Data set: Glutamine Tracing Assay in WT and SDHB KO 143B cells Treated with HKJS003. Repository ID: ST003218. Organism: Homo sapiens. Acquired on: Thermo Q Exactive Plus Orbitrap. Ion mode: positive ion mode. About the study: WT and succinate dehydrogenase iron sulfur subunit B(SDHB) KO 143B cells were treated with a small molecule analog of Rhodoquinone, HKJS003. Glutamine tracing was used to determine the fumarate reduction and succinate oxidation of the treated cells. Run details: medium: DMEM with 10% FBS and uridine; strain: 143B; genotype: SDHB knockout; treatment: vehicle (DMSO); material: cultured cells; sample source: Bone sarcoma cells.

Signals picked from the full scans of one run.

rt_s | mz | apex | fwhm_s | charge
204 | 395.356 | 3.7e4 | 32 | -
205 | 168.090 | 2.2e5 | 15 | -
205 | 139.098 | 1.9e5 | 15 | -
205 | 532.440 | 9.6e4 | 183 | -
205 | 178.115 | 9.1e4 | 20 | -
205 | 150.059 | 5.1e4 | 34 | -
205 | 203.139 | 3.7e4 | 25 | -
205 | 163.112 | 3.7e4 | 108 | -
205 | 114.055 | 3.6e4 | 26 | -
207 | 148.043 | 3.5e5 | 20 | -
207 | 170.093 | 1.8e5 | 15 | -
207 | 167.087 | 7.7e4 | 10 | -
207 | 377.229 | 4.7e4 | 129 | -
207 | 210.197 | 4.5e4 | 118 | -
207 | 213.149 | 3.6e4 | 51 | -
207 | 178.111 | 3.4e4 | 13 | -
207 | 256.300 | 3.3e4 | 26 | -
207 | 168.102 | 3.2e4 | 35 | -
207 | 141.066 | 3.1e4 | 25 | -
207 | 206.154 | 2.9e4 | 25 | -
207 | 822.754 | 2.8e4 | 16 | -
207 | 75.094 | 2.7e4 | 22 | -
207 | 204.087 | 2.4e4 | 13 | -
208 | 478.108 | 1.7e5 | 35 | -
208 | 105.045 | 9.0e4 | 12 | -
208 | 196.133 | 7.7e4 | 55 | -
208 | 215.139 | 2.7e4 | 16 | -
210 | 153.091 | 3.5e4 | 22 | -
210 | 153.066 | 3.3e4 | 13 | -
211 | 145.097 | 4.4e4 | 81 | -
211 | 202.108 | 3.4e4 | 23 | -
211 | 502.375 | 3.0e4 | 15 | -
211 | 178.106 | 2.6e4 | 10 | -
213 | 188.092 | 5.6e4 | 22 | -
213 | 494.082 | 4.2e4 | 34 | -
213 | 137.059 | 2.4e4 | 13 | -
213 | 906.259 | 2.4e4 | 9 | -
214 | 614.484 | 7.2e4 | 150 | -
214 | 148.097 | 5.8e4 | 100 | -
214 | 297.090 | 5.5e4 | 23 | -
214 | 126.103 | 3.9e4 | 58 | -
214 | 281.295 | 3.5e4 | 22 | -
214 | 258.279 | 3.5e4 | 23 | -
214 | 479.111 | 3.5e4 | 32 | -
214 | 590.427 | 3.1e4 | 22 | -
216 | 176.038 | 1.3e5 | 20 | -
216 | 119.049 | 7.5e4 | 50 | -
216 | 179.120 | 6.4e4 | 41 | -
216 | 107.967 | 6.3e4 | 65 | -
216 | 228.269 | 5.5e4 | 38 | -
216 | 118.083 | 4.5e4 | 10 | -
216 | 142.098 | 3.9e4 | 68 | -
216 | 326.378 | 3.2e4 | 12 | -
216 | 193.002 | 3.0e4 | 26 | -
216 | 208.063 | 2.4e4 | 10 | -
217 | 91.055 | 2.6e5 | 33 | -
217 | 89.055 | 4.7e4 | 111 | -
217 | 124.042 | 2.8e4 | 18 | -
218 | 168.978 | 9.2e4 | 211 | -
218 | 178.129 | 8.0e4 | 51 | -
218 | 494.566 | 5.1e4 | 108 | -
218 | 159.100 | 3.1e4 | 68 | -
218 | 546.400 | 2.7e4 | 9 | -
218 | 107.071 | 2.3e4 | 15 | -
220 | 247.173 | 1.3e5 | 25 | -
220 | 178.115 | 9.3e4 | 38 | -
220 | 93.045 | 3.8e4 | 26 | -
220 | 210.113 | 3.6e4 | 10 | -
220 | 177.139 | 3.3e4 | 36 | -
220 | 153.077 | 3.1e4 | 29 | -
220 | 385.178 | 3.0e4 | 23 | -
220 | 149.060 | 2.5e4 | 13 | -
221 | 152.071 | 5.3e5 | 6 | -
221 | 118.082 | 4.3e4 | 36 | -
221 | 533.443 | 3.8e4 | 32 | -
221 | 72.045 | 2.9e4 | 7 | -
223 | 126.055 | 4.3e4 | 75 | -
223 | 163.098 | 2.3e4 | 12 | -
224 | 136.062 | 5.4e5 | 6 | -
224 | 522.598 | 1.1e5 | 109 | 1
224 | 252.109 | 1.0e5 | 19 | -
224 | 244.154 | 9.0e4 | 28 | -
224 | 289.274 | 4.9e4 | 121 | -
224 | 118.091 | 4.5e4 | 18 | -
224 | 74.099 | 4.3e4 | 7 | -
224 | 161.096 | 3.7e4 | 39 | -
224 | 816.703 | 2.9e4 | 7 | -
226 | 105.045 | 9.2e4 | 23 | -
226 | 114.111 | 5.1e4 | 135 | -
226 | 747.572 | 3.5e4 | 25 | -
227 | 120.056 | 8.3e4 | 16 | -
227 | 393.298 | 3.0e4 | 17 | -
227 | 121.088 | 2.5e4 | 20 | -
229 | 170.096 | 7.2e4 | 108 | -
229 | 658.510 | 5.8e4 | 144 | -
229 | 185.129 | 3.5e4 | 42 | -
229 | 245.150 | 3.0e4 | 51 | -
229 | 227.164 | 2.7e4 | 35 | -
229 | 182.165 | 2.4e4 | 9 | -
230 | 104.071 | 4.6e5 | 35 | -
230 | 170.105 | 7.7e4 | 10 | -
230 | 170.069 | 7.1e4 | 15 | -
230 | 283.175 | 5.2e4 | 113 | -
230 | 170.009 | 4.8e4 | 13 | -
230 | 512.416 | 4.1e4 | 73 | -
230 | 129.066 | 4.0e4 | 68 | -
230 | 166.065 | 3.6e4 | 12 | -
230 | 177.114 | 3.2e4 | 38 | -
230 | 319.055 | 3.1e4 | 35 | -
230 | 678.479 | 3.0e4 | 31 | -
230 | 154.990 | 2.7e4 | 13 | -
232 | 230.248 | 2.4e5 | 28 | 1
232 | 273.070 | 1.3e5 | 20 | -
232 | 274.055 | 9.9e4 | 16 | -
232 | 265.108 | 6.0e4 | 17 | -
232 | 193.098 | 6.0e4 | 10 | -
232 | 106.066 | 4.3e4 | 28 | -
232 | 251.201 | 3.4e4 | 25 | -
232 | 234.185 | 3.0e4 | 52 | -
232 | 273.078 | 2.9e4 | 13 | -
233 | 150.113 | 3.7e5 | 7 | -
233 | 196.078 | 2.6e5 | 15 | -
233 | 171.078 | 2.1e5 | 13 | -
233 | 347.141 | 7.5e4 | 12 | -
233 | 195.081 | 7.3e4 | 15 | -
233 | 206.118 | 4.6e4 | 36 | -
233 | 178.036 | 3.5e4 | 41 | -
233 | 171.109 | 3.2e4 | 12 | -
233 | 199.133 | 3.0e4 | 26 | -
234 | 83.061 | 5.3e5 | 206 | -
234 | 124.076 | 2.8e5 | 16 | -
234 | 144.928 | 1.2e5 | 65 | -
234 | 551.632 | 8.8e4 | 105 | -
234 | 634.453 | 3.4e4 | 73 | -
234 | 546.401 | 3.2e4 | 26 | -
234 | 406.263 | 3.1e4 | 10 | -
234 | 188.111 | 2.9e4 | 26 | -
234 | 148.994 | 2.6e4 | 16 | -
236 | 272.078 | 2.9e5 | 20 | -
236 | 122.060 | 4.1e4 | 22 | -
236 | 561.474 | 3.9e4 | 42 | -
236 | 556.442 | 3.7e4 | 23 | -
236 | 87.100 | 3.5e4 | 28 | -
236 | 571.462 | 3.4e4 | 32 | -
236 | 233.150 | 3.4e4 | 26 | -
236 | 256.175 | 3.0e4 | 16 | -
237 | 95.061 | 3.4e5 | 160 | -
237 | 527.435 | 3.2e4 | 39 | -
237 | 234.171 | 3.2e4 | 9 | -
237 | 222.149 | 3.0e4 | 22 | -
237 | 169.097 | 3.0e4 | 10 | -
237 | 140.068 | 3.0e4 | 70 | -
237 | 306.300 | 2.8e4 | 23 | -
239 | 150.113 | 5.7e5 | 16 | -
239 | 229.155 | 1.0e5 | 35 | -
239 | 139.087 | 5.3e4 | 84 | -
239 | 380.337 | 5.3e4 | 134 | -
239 | 468.390 | 4.9e4 | 135 | -
239 | 190.032 | 4.2e4 | 100 | -
239 | 183.149 | 4.2e4 | 93 | -
239 | 83.086 | 3.1e4 | 44 | -
240 | 162.055 | 1.4e5 | 12 | -
240 | 151.062 | 1.1e5 | 17 | -
240 | 167.154 | 8.3e4 | 12 | -
240 | 105.045 | 8.1e4 | 12 | -
240 | 236.168 | 7.4e4 | 17 | -
240 | 326.208 | 5.1e4 | 66 | -
240 | 167.082 | 4.9e4 | 49 | -
240 | 240.102 | 4.4e4 | 13 | -
240 | 178.115 | 4.4e4 | 19 | -
240 | 236.060 | 4.3e4 | 98 | -
240 | 208.133 | 3.7e4 | 57 | -
240 | 193.002 | 3.4e4 | 23 | -
240 | 198.113 | 3.3e4 | 17 | -
240 | 154.123 | 3.2e4 | 45 | -
240 | 126.128 | 2.9e4 | 45 | -
240 | 180.138 | 2.7e4 | 28 | -
242 | 213.149 | 4.2e4 | 20 | -
242 | 283.104 | 4.1e4 | 23 | -
242 | 796.619 | 3.4e4 | 6 | -
242 | 163.123 | 2.6e4 | 12 | -
243 | 134.064 | 6.3e4 | 61 | -
243 | 151.116 | 4.6e4 | 15 | -
243 | 232.167 | 3.3e4 | 16 | -
245 | 156.999 | 9.6e4 | 17 | -
245 | 113.035 | 6.3e4 | 13 | -
245 | 207.018 | 4.9e4 | 126 | -
245 | 85.029 | 4.7e4 | 25 | -
245 | 98.061 | 4.5e4 | 112 | -
245 | 175.090 | 3.2e4 | 23 | -
245 | 678.479 | 2.3e4 | 10 | -
246 | 269.161 | 7.3e4 | 25 | -
246 | 172.043 | 5.2e4 | 32 | -
246 | 131.156 | 3.7e4 | 65 | -
246 | 108.081 | 3.6e4 | 25 | -
246 | 280.163 | 3.5e4 | 28 | -
246 | 141.051 | 3.2e4 | 25 | -
246 | 169.061 | 3.0e4 | 16 | -
246 | 150.078 | 3.0e4 | 20 | -
246 | 137.082 | 2.7e4 | 12 | -
